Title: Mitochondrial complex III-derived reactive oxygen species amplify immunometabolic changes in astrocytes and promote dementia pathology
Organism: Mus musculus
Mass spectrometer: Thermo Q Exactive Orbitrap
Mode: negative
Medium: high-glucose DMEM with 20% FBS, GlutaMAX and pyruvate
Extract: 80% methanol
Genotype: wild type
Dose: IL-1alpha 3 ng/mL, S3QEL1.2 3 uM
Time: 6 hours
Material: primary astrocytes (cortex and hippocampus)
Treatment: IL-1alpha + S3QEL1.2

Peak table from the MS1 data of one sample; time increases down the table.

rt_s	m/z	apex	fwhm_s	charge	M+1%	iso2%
767	168.030	4.6e4	16	-	-	-
767	358.002	4.3e4	7	-	-	-
767	162.049	4.0e4	12	-	-	-
768	197.895	2.7e5	28	-	-	-
768	241.059	2.4e5	19	-	-	-
768	126.020	1.5e5	305	-	-	-
768	207.014	1.5e5	14	-	-	-
768	198.893	1.2e5	12	-	-	-
768	652.755	1.2e5	42	-	-	-
768	96.944	1.0e5	12	-	-	-
768	137.986	7.4e4	27	-	-	-
768	170.997	5.8e4	15	-	-	-
768	242.080	5.8e4	11	-	-	-
768	131.091	5.5e4	24	-	-	-
768	165.055	5.5e4	292	-	-	-
768	335.879	5.0e4	7	-	-	-
768	194.918	5.0e4	15	-	-	-
768	144.038	4.6e4	37	-	-	-
768	165.067	4.6e4	16	-	-	-
768	139.051	4.1e4	26	-	-	-
768	151.061	3.7e4	22	-	-	-
768	179.884	3.2e4	10	-	-	-
769	135.945	2.8e5	37	-	-	-
769	194.901	1.4e5	17	-	-	-
769	157.087	1.0e5	399	-	-	-
769	706.812	9.4e4	24	-	-	-
769	158.046	8.5e4	251	-	-	-
769	166.018	8.1e4	14	-	-	-
769	339.036	5.7e4	20	-	-	-
769	108.045	5.3e4	28	-	-	-
769	233.155	5.2e4	14	-	-	-
769	167.035	5.1e4	14	-	-	-
769	307.080	4.8e4	33	-	-	-
769	117.075	4.3e4	9	-	-	-
769	512.862	4.2e4	12	-	-	-
771	210.007	1.8e5	14	-	-	-
771	242.991	1.7e5	12	-	-	-
771	95.976	1.5e5	24	-	-	-
771	103.004	1.3e5	16	-	-	-
771	112.004	1.0e5	307	-	-	-
